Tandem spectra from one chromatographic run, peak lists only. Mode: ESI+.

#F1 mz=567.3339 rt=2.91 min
567.3389 999
389.2248 111
519.9345 93
375.0102 68
89.0493 58
298.1627 58
355.1156 52
504.9365 52
478.9515 42
305.1619 41
326.0246 41
549.0073 38
229.0704 37
406.1318 37
381.9519 34
508.1561 34
404.8507 32
198.9072 31
368.8592 31
344.8313 30
515.1976 30
565.0691 30

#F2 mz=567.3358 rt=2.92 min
567.3394 999
469.5197 157
389.2299 154
565.2400 139
564.2398 124
207.0647 106
158.9619 91
430.8124 91
194.9386 89
424.8500 86
426.9989 86
525.9639 81
376.9343 78
539.9865 63
178.8891 58
520.1390 58
565.1353 58
390.1965 56
316.1771 53
404.0029 53
565.3370 53
491.2606 51

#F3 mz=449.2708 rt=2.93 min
449.2724 999
447.2627 112
133.0855 87
343.8362 53
298.7701 46
237.1026 38
435.1490 33
178.8938 31
389.0219 31
322.1297 29
388.9495 28
406.9270 24
347.9707 22
378.8779 22

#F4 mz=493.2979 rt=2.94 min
493.2946 999
320.1282 225
235.0400 157
370.9049 102
394.8722 89
202.0551 84
239.1733 82
431.0824 79
202.0182 77
160.0477 70
400.1431 68
287.6989 66
85.0856 61
159.0190 61
225.1023 61
230.9760 54
381.3526 54
475.2040 54
414.9767 52
274.8792 50
333.7834 50
491.1952 48

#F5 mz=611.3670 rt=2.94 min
611.3589 999
565.9013 125
296.9051 113
298.0049 107
472.8354 104
579.9371 96
485.2047 93
465.0332 78
530.7910 78
439.2793 75
400.8872 72
330.8512 70
494.7657 70
501.5868 58
382.8397 52
484.0207 52
420.9017 49

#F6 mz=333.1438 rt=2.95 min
283.1057 999
301.1184 527
331.2098 505
255.1073 286
241.0908 205
191.0812 156
282.2764 132
233.1308 120
333.1469 111
172.9706 102
210.0392 99
277.2119 99
242.1098 93
304.3381 93
331.2741 93
187.0892 84
303.1880 75
331.1763 63
119.0627 60
169.0739 60
231.1147 57
297.1207 54

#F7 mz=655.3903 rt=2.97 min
655.3868 999
468.9235 124
539.0273 122
556.0016 107
355.1947 80
544.7790 78
447.0695 75
564.7904 75
422.9034 68
339.1053 66
367.6761 66
613.2507 66
448.8093 61
208.8913 56
372.8911 56
580.8152 56
615.2062 56
133.9239 53
573.1508 53
424.9245 51
485.0412 51
491.7286 51

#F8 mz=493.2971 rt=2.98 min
493.2928 999
318.9930 91
136.9236 71
370.9093 69
267.1145 64
416.8578 62
381.1032 60
301.8749 58
370.8631 58
195.0295 57
368.8580 57
491.5280 57
399.2271 51
405.9824 51
406.0260 49
321.0750 47
397.0446 47
489.7243 46
314.8614 44
315.1164 44
458.3195 42
491.2893 42

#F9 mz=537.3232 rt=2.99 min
537.3237 999
363.2530 60
458.0618 32
342.0166 31
446.0059 30
359.1985 29
269.1883 27
334.8963 27
335.0161 26
225.1614 26
495.0783 26
447.9366 25
260.8866 23
360.7460 23
278.8800 22
186.9216 22
289.0307 22
336.9854 19
433.9220 19
119.9212 19
360.1044 19
530.1776 19

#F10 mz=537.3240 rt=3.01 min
537.3242 999
499.3143 55
534.2319 46
496.0508 44
535.3041 40
227.1747 39
245.1093 36
366.1571 35
377.1203 34
243.1739 32
385.7663 32
243.1168 31
296.9985 31
435.2498 31
208.0847 29
280.9314 29
308.9922 29
336.9250 29
450.8910 27
512.8797 27
288.9379 25
520.8552 22

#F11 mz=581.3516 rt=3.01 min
581.3488 999
177.1106 79
491.0144 66
253.0535 60
440.1449 58
439.8538 53
249.0912 52
253.1413 52
342.1426 49
389.6586 49
430.9126 49
532.2153 47
396.9088 46
335.0279 41
511.2719 41
515.3654 41
386.2497 39
280.9607 38
409.2103 36
376.8910 35
564.2119 35
416.8250 28

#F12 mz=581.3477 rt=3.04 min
581.3487 999
323.9648 51
348.8693 48
495.1001 45
175.0348 42
379.9021 40
470.0980 40
520.1467 40
466.8712 38
518.6732 37
578.7812 36
505.9851 35
518.2997 35
579.4059 35
270.1700 33
334.9941 32
568.2283 32
260.0054 28
579.3636 27
485.0121 26
543.9559 20

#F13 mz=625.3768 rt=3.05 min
622.0291 999
623.0311 315
625.3778 159
540.0052 45

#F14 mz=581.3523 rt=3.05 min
581.3495 999
579.3434 144
256.8260 133
434.8582 125
413.1622 122
406.1297 119
140.0640 108
463.8079 94
563.5526 94
494.7947 89
239.0622 75
466.1746 75
451.8069 58
388.2521 55
256.9253 53
579.6221 53
522.8251 50
559.8938 50
451.2041 47
521.9046 47

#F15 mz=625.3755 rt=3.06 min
622.0298 999
623.0338 285
625.3729 113
540.0034 49
477.9895 35

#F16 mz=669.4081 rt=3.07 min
669.4010 999
622.0292 192
357.0721 77
132.9880 70
535.8837 64
541.3145 60
179.9369 58
567.3311 58
569.8674 58
483.1544 56
493.1542 52
592.1464 52
496.0470 48
500.9663 48
522.0817 48
488.8659 43
563.1071 43
586.9483 39

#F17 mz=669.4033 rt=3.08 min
669.4077 999
622.0170 118
598.2052 68
541.7849 62
239.0896 60
283.2364 60
480.8964 48
649.9425 47
301.1392 45
588.9675 45
542.1348 44
83.0175 40
617.6506 40
393.9620 38
533.0021 34
614.0225 34
314.9462 33
187.1421 31
508.8727 31
308.8434 30
388.0822 30
607.1769 30

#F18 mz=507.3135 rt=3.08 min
507.3139 999
354.9005 59
80.9513 57
234.0436 56
435.4792 56
299.1922 54
465.7874 54
140.0693 51
384.0865 49
408.9646 49
492.1978 47
458.0762 46
437.9491 44
231.0397 42
219.0243 41
336.2139 41
469.1422 41
326.8173 37
386.8891 35
463.8888 34
321.1012 32
377.1610 32

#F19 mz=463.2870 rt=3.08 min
463.2840 999
288.1481 114
422.0622 86
175.0755 82
306.9382 80
447.2277 77
80.9461 71
335.2348 69
346.8954 67
357.9745 65
381.0050 65
461.2661 63
432.0723 61
143.0627 57
173.1275 57
256.1235 57
439.0101 55
359.0906 53
350.8955 47
342.9343 45
393.9718 45
404.8115 35

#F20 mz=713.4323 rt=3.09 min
713.4289 999
348.1384 109
368.9221 95
493.9354 90
256.9243 87
585.3073 85
535.3000 83
648.3710 83
594.0942 80
135.0015 78
562.8670 75
234.0507 73
515.2750 73
389.8987 66
558.9446 61
545.9182 58
650.9469 58
494.0398 56
550.3184 56
574.2653 56
504.0232 53
249.9392 51

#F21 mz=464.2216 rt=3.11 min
464.2164 999
297.1177 270
298.1255 115
77.1019 97
210.1125 92
270.1476 90
195.0390 82
177.1087 77
280.1230 77
290.2052 77
135.0050 75
453.7818 75
288.1679 72
390.9716 67
288.1237 65
317.9104 65
343.9476 62
429.2359 62
361.2203 57
362.9035 57
435.1697 57
447.2216 55

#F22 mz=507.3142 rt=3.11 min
507.3134 999
299.1634 102
271.0365 97
404.8117 89
505.3067 89
121.0266 84
342.9197 81
431.2647 76
475.1350 74
294.2589 61
483.1970 61
386.9302 56
428.9330 53
466.9606 53
492.7395 53
505.2620 53
357.0676 51
329.1934 48
237.0784 46
99.9919 43
468.9363 41

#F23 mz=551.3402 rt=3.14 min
551.3400 999
549.3263 137
527.9517 68
209.1358 59
411.9200 44
445.9289 41
270.2133 38
356.1929 38
264.9261 37
375.2090 37
453.2378 37
331.1598 34
507.0139 32
450.9309 30
191.0679 26
527.2116 26
365.0239 25
491.2697 25
325.9397 24
486.1158 24
396.9939 23
449.0943 23

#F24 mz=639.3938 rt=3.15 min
639.3924 999
511.4398 61
626.3311 61
636.4727 55
229.8162 44
332.1449 43
385.1034 43
347.9272 40
432.9452 40
592.9009 40
468.9905 39
596.1469 32
394.8444 30
418.1292 30
499.8002 30
622.0391 30
264.1324 29
471.9100 29
217.1552 27
306.1187 27
309.2491 27
498.9323 27

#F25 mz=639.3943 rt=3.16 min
639.3948 999
479.8683 49
220.9366 39
525.2932 32
276.7793 30
420.9233 30
448.2448 29
480.9946 29
622.4374 28
603.5471 28
347.1620 26
429.2924 24
483.8682 24
559.7723 24
626.3358 24
137.0768 24
272.1203 23
136.0757 22
454.8185 21
461.3177 20
514.9562 20
527.0936 20

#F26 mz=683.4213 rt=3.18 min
683.4210 999
591.9716 44
524.8375 43
522.2890 41
200.9106 40
519.0814 38
429.8605 37
642.4134 37
95.0497 36
439.0234 34
642.9788 34
679.5014 34
572.9196 32
226.9450 31
381.2473 31
488.2227 31
451.8610 30
681.3923 30
566.8099 29
607.7593 29
216.9135 28
649.0100 28

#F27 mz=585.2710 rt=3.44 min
585.2736 999
299.1377 289
285.1229 254
568.2352 189
286.1263 99
282.1109 96
300.1408 96
569.2433 96
287.1329 79
301.1538 76
449.2036 66
189.0993 62
241.1322 62
282.1352 55
551.2254 45
533.0702 43
225.1020 41
487.4226 41
211.0951 40
567.2663 40
283.1151 39
536.0101 39

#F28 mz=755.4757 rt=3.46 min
755.4827 999
166.0602 109
497.7596 74
220.1102 70
502.2485 67
710.8345 67
402.7270 63
716.9156 61
441.0469 60
647.6725 60
703.0721 60
664.3849 55
448.7400 54
555.3253 52
675.8573 52
363.1668 51
650.7734 51
752.4742 51
468.9904 47
145.0850 46
333.1991 46
702.8929 46

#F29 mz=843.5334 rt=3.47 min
843.5281 999
841.3232 85
841.5026 75
841.5988 75
765.3117 70
794.1528 69
841.3786 67
839.5802 58
130.0691 56
752.4039 56
690.8786 51
212.1407 47
498.3196 47
589.0815 47
802.4019 47
410.2057 45
199.1048 44
777.5046 44
464.8770 43
750.8317 43
212.0983 41
310.1665 41

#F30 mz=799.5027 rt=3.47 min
799.4989 999
136.0728 118
797.0900 118
156.0833 95
178.0581 95
104.0805 93
120.0842 93
718.9092 93
101.1048 87
637.0339 87
663.8860 87
157.0964 83
651.7017 83
282.9168 81
222.1278 80
228.0975 74
728.3741 72
516.3287 68
700.4074 68
685.3370 66
410.1913 64
131.0767 62

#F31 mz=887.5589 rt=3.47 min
887.5568 999
882.1398 124
274.1027 104
401.2422 102
800.3894 96
159.0910 92
597.0811 88
136.0730 84
628.5654 82
722.8011 82
413.1776 78
864.8190 78
885.5685 78
226.1504 76
601.7029 74
599.0419 70
824.7711 70
135.0044 68
327.2045 68
334.1430 68
856.4552 68
120.9872 66

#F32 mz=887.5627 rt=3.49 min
887.5532 999
885.1765 167
618.1530 156
166.0877 140
554.9548 123
579.0515 109
168.0580 106
197.1272 106
429.2050 106
120.0769 103
541.5877 103
511.3446 100
203.9924 98
273.0845 98
452.1957 98
852.6122 98
257.1293 95
356.1378 95
675.8540 95
346.0196 92
752.2703 92
851.0044 92

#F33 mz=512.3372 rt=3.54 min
512.3398 999
494.3325 198
184.0725 146
247.1665 140
322.2693 99
322.9674 88
496.1812 88
140.0928 77
351.9710 75
387.0440 75
481.7730 75
473.1091 73
431.0511 71
305.1218 69
408.8753 69
339.2398 67
178.1093 64
299.2426 62
339.0714 62
382.8372 60
441.7207 60
160.9506 58

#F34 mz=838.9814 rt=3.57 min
159.0902 999
129.1029 473
86.0964 360
812.5438 332
272.1591 326
810.7070 317
120.0780 307
812.6679 307
826.5833 304
772.5148 301
776.5436 289
231.1080 286
84.0458 283
723.8970 261
826.8936 255
835.9721 255
826.9701 243
764.4136 240
826.7761 237
826.5111 234
243.1338 230
823.7822 230

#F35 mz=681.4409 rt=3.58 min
681.4426 999
86.0969 532
159.0929 203
146.8847 134
130.0665 130
129.1014 124
670.9675 124
259.0938 117
120.0787 113
217.0845 111
288.0755 111
199.0844 107
604.9766 98
205.0788 96
209.1077 92
182.0571 88
482.2647 88
601.1769 88
563.7932 84
344.2265 82
181.0369 80
132.0827 77

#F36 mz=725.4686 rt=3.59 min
86.0973 999
159.0917 876
120.0809 753
702.7117 476
696.2046 459
693.8447 441
660.6961 411
723.3686 400
129.1013 394
102.0560 376
643.8467 365
722.5989 365
641.1423 353
597.3261 341
245.0766 329
581.8222 329
311.2000 323
189.0855 312
139.0824 306
565.8118 306
663.3609 306
675.6459 300

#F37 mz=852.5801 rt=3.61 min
204.0859 999
86.0960 904
129.1020 899
138.0550 894
120.0784 789
159.0908 754
240.1300 569
231.0954 554
217.0799 524
837.5568 479
850.5103 474
102.0518 469
245.0794 459
850.7463 449
274.0912 425
233.1270 420
486.2660 420
828.9590 420
126.0535 410
136.0755 399
788.8672 399
84.0454 394

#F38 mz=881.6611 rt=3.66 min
120.0791 999
129.1019 618
86.0938 350
878.4568 333
490.7543 319
240.1355 313
878.7208 310
159.0914 296
136.0733 288
366.1360 282
270.1458 274
789.1619 274
217.0840 260
416.2042 254
805.5305 254
201.1232 248
865.3013 248
879.3032 248
864.2606 243
859.5544 240
132.0832 231
872.9413 226

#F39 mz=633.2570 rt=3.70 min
633.2558 999
299.1390 249
300.1393 99
158.0898 97
429.1692 87
188.0666 79
427.1461 79
335.1209 68
301.1068 60
326.1278 60
315.1272 49
329.1464 46
427.1863 45
287.1332 43
322.9800 41
257.1123 39
411.1561 39
479.2025 38
605.4323 38
327.1227 37
190.0869 36
286.1137 36

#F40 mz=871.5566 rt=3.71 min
871.5658 999
120.0799 289
136.0745 153
856.4330 139
129.1008 126
854.4744 126
852.4761 125
274.0861 123
826.9096 121
473.2855 115
851.7659 113
864.8991 113
861.3896 105
374.2050 102
284.1223 98
868.1580 95
847.9365 87
522.2846 84
768.8973 84
863.3724 84
216.0991 82
292.0974 82

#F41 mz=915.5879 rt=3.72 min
915.5844 999
120.0807 310
159.0965 239
870.0580 223
849.5060 199
906.9160 182
912.6755 170
905.4650 168
787.1546 164
823.7523 164
86.0986 148
910.2980 148
138.0561 144
906.6738 142
913.3268 142
891.6719 138
891.0656 134
366.1403 132
544.2891 130
753.1569 130
864.6670 126
854.2769 124

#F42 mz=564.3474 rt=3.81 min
564.3467 999
268.9882 101
341.1068 99
297.1807 94
369.0452 91
101.0605 89
433.1877 89
562.3354 89
393.4629 86
176.1219 83
516.1455 81
240.9547 78
445.2101 78
479.9960 78
163.1000 76
184.0775 76
104.1056 73
412.9862 71
367.2244 68
447.8567 68
226.9494 66
503.9382 66

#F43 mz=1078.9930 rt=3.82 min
288.1543 999
416.2168 812
248.1229 444
136.0771 434
230.1145 399
987.9980 333
147.0762 316
159.0759 302
120.0832 298
797.9236 298
922.6039 295
1041.0785 291
990.3043 267
440.2113 264
915.4781 253
1065.9977 253
204.0848 250
274.0990 243
1059.0433 243
575.3085 236
726.3732 236
186.0772 232

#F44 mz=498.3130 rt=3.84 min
498.3082 999
465.2766 122
187.1190 120
101.0572 106
401.8950 99
249.1606 90
337.1293 90
342.6930 85
454.0480 81
455.2330 76
483.2178 76
485.4430 74
103.0869 72
359.1081 72
495.3000 72
145.1190 67
280.2099 67
443.2124 67
496.3001 67
362.1631 65
324.3039 62
427.0554 62

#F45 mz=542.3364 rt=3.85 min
542.3381 999
437.2616 96
463.7317 94
348.8911 88
97.0635 84
160.1255 80
191.1222 80
147.0938 78
234.8412 78
440.2482 78
294.0506 69
274.1890 67
89.0630 65
131.1045 65
420.7303 65
450.5158 65
427.9694 63
99.9870 61
277.1303 61
346.8304 59
249.1640 57
271.0905 55

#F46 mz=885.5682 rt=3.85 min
880.2979 999
871.6253 638
866.5302 630
848.3862 623
872.4791 615
809.0076 599
878.6719 592
862.5833 577
883.7582 577
882.1171 569
120.0743 561
879.6294 546
159.0910 530
677.3630 530
858.9360 523
129.1040 507
854.5104 492
877.0800 469
698.3907 461
839.3636 453
818.9969 446
678.9605 430

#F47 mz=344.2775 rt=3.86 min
344.2817 999
285.2051 169
183.1742 148
259.1217 119
184.1846 90
305.3698 86
86.0345 84
256.1325 73
262.9318 71
302.0258 65
175.0770 63
85.0280 61
148.9349 61
259.9969 59
203.0125 56
144.1030 54
258.9308 54
180.8894 52
267.1792 44

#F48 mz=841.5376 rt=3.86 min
841.5448 999
825.7943 112
839.9976 108
826.7213 105
710.6331 96
828.2888 96
832.3257 96
820.3122 95
714.5436 91
825.8714 91
829.5136 91
827.7138 89
826.2870 88
129.1006 84
639.1682 78
741.0114 78
829.5759 78
199.1051 72
820.6448 72
765.4384 71
120.0822 64
766.6371 62

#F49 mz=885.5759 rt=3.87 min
885.5809 999
855.5898 217
830.6522 207
881.6462 197
862.6868 194
86.0959 187
868.5425 180
883.0628 180
883.6661 165
856.1783 157
880.4064 153
883.2316 150
159.0926 148
275.1657 143
268.1560 140
354.2016 140
484.7902 140
863.9836 135
652.3798 123
860.3835 123
840.8306 118
847.0962 116

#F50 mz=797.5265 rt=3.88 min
797.5284 999
120.0766 271
763.1478 244
729.9771 240
774.3357 233
443.2693 230
781.6381 223
753.1584 220
795.8079 199
84.0453 192
467.2987 189
757.7817 182
777.2709 182
512.5951 172
160.0938 165
737.5253 158
769.4179 158
86.1017 155
560.5841 148
745.7978 144
80.9479 137
784.4103 137

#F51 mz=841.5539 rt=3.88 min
841.5474 999
811.6718 150
836.0391 145
120.0795 132
807.4128 127
814.5663 127
811.2017 122
818.9106 116
130.0650 111
836.3086 109
204.0859 106
129.1007 101
159.0905 93
820.4398 87
708.4065 85
747.3873 85
772.8467 83
284.1277 78
84.0357 77
202.0960 73
795.4415 73
794.3962 72

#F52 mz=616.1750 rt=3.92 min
616.1788 999
557.1611 121
498.1478 69
614.1832 67
558.1629 60
499.1587 26
559.1730 23
431.2266 16
205.1429 15
116.0824 14
481.8073 14
558.3369 14
147.1027 14
100.0881 13
497.1364 13
442.8747 12
592.2943 12
356.2278 12
415.9729 12
191.1312 11
307.2248 11
525.1714 11

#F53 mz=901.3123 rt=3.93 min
616.1763 999
617.1831 406
899.5587 167
614.1873 137
557.1547 102
860.9331 90
883.1862 79
878.7468 70
851.8991 67
887.7155 66
843.4423 61
618.1819 60
531.6140 59
168.0653 57
245.0746 57
897.3721 57
761.8990 55
883.8467 55
877.6910 52
558.1712 51
880.4556 51
342.1277 45

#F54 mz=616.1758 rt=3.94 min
616.1772 999
557.1628 167
614.1849 62
558.1616 56
498.1539 43
559.1605 17
499.1519 13
558.0073 12
555.1623 12
542.1360 12
352.9475 12
416.8985 11
164.9239 10
556.1688 10
291.1146 9
163.0852 9
198.1347 9
205.1436 9
557.7224 9
286.9363 8
159.1055 8
613.4003 8

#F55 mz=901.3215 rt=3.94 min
616.1771 999
617.1758 368
894.8216 189
841.0254 179
879.3029 160
899.3753 154
891.6320 148
787.5881 138
862.1714 138
159.0879 132
860.5229 132
892.9677 128
744.3036 122
719.4409 114
793.3939 110
890.1393 104
129.1132 102
802.4427 102
886.4386 102
889.6944 100
501.2380 97
560.9474 97

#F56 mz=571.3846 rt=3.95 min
147.1002 999
89.0611 947
386.7227 861
506.7996 861
101.0566 809
451.0788 757
337.2277 741
445.2112 706
227.1537 603
298.8578 603
353.9650 603
87.0474 585
560.3712 585
568.3441 585
180.9905 568
133.0836 551
130.0703 500
460.8129 482
335.1315 465
163.0020 448
175.0937 448
177.1097 448

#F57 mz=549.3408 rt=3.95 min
549.3419 999
435.1588 112
103.0729 91
215.2599 82
531.2004 82
361.1918 80
165.0998 78
530.2158 74
245.1578 72
368.8743 70
546.8435 70
547.3233 70
173.0944 66
230.1054 66
315.1002 66
512.1981 66
75.0453 61
299.1013 61
80.9443 59
147.1008 59
316.7911 59
521.0008 59

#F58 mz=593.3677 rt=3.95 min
593.3674 999
162.0899 75
590.8842 67
483.0934 62
161.1173 58
284.9329 55
318.9478 55
443.3329 55
87.0803 53
466.8244 53
488.8739 53
587.0023 53
224.1478 51
156.1046 48
267.1850 48
270.8963 48
361.9296 48
133.0862 47
550.0086 45
320.8387 44
90.0674 42
392.8838 42

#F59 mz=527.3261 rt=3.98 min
527.3324 999
103.0743 452
178.1306 124
374.8863 121
189.1451 115
309.8240 115
407.1927 108
469.8420 108
214.0891 105
355.2313 102
525.3596 95
393.9913 89
524.3179 86
524.8123 86
374.2133 80
375.9825 67
442.8680 67
193.1406 64
479.1763 60
523.2840 54
525.6839 51

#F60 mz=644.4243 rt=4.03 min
89.0566 999
103.0722 917
287.1602 836
260.1260 816
437.2176 816
438.2003 775
399.1545 754
483.0635 714
544.9519 714
527.6802 693
424.7910 673
227.1301 652
542.2375 652
269.9379 632
325.0806 612
479.2017 591
324.1554 571
567.3726 571
600.8697 571
601.9910 571
614.7864 571
515.2093 550

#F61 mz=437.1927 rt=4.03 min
437.1956 999
417.2206 40
119.0839 38
175.1383 32
107.0851 31
294.7026 31
103.0758 30
227.1987 29
260.1360 29
291.7991 29
356.8238 28
435.2612 28
334.8387 27
283.8752 26
310.1238 25
259.1628 24
261.1684 23
316.7927 22
322.8539 22
410.8503 22
394.2144 21
190.9471 20

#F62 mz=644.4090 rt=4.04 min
644.4026 999
194.1191 162
248.9060 135
101.0577 130
432.8681 127
147.0969 125
576.6885 125
279.1821 108
642.4023 100
338.0589 97
395.2600 97
568.1924 97
134.0856 95
599.7753 95
641.8877 92
245.1524 89
437.1972 89
547.2395 87
604.6821 87
89.0598 84
147.1156 84
387.2009 81

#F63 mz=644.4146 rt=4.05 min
644.4056 999
89.0605 179
279.1757 117
275.1592 92
537.7260 92
154.9520 77
641.8916 75
316.7550 70
318.6803 70
474.9292 70
219.1007 67
483.2672 65
523.9631 65
578.8526 65
584.2696 65
322.8670 62
415.8120 62
444.3949 62
562.2618 57
396.8122 55
518.8359 52
553.6174 50

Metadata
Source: Homo sapiens
MS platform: maXis
Study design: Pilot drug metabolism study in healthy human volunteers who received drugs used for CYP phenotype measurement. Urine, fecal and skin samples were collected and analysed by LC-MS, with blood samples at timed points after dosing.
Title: DrugMetabolism
MassIVE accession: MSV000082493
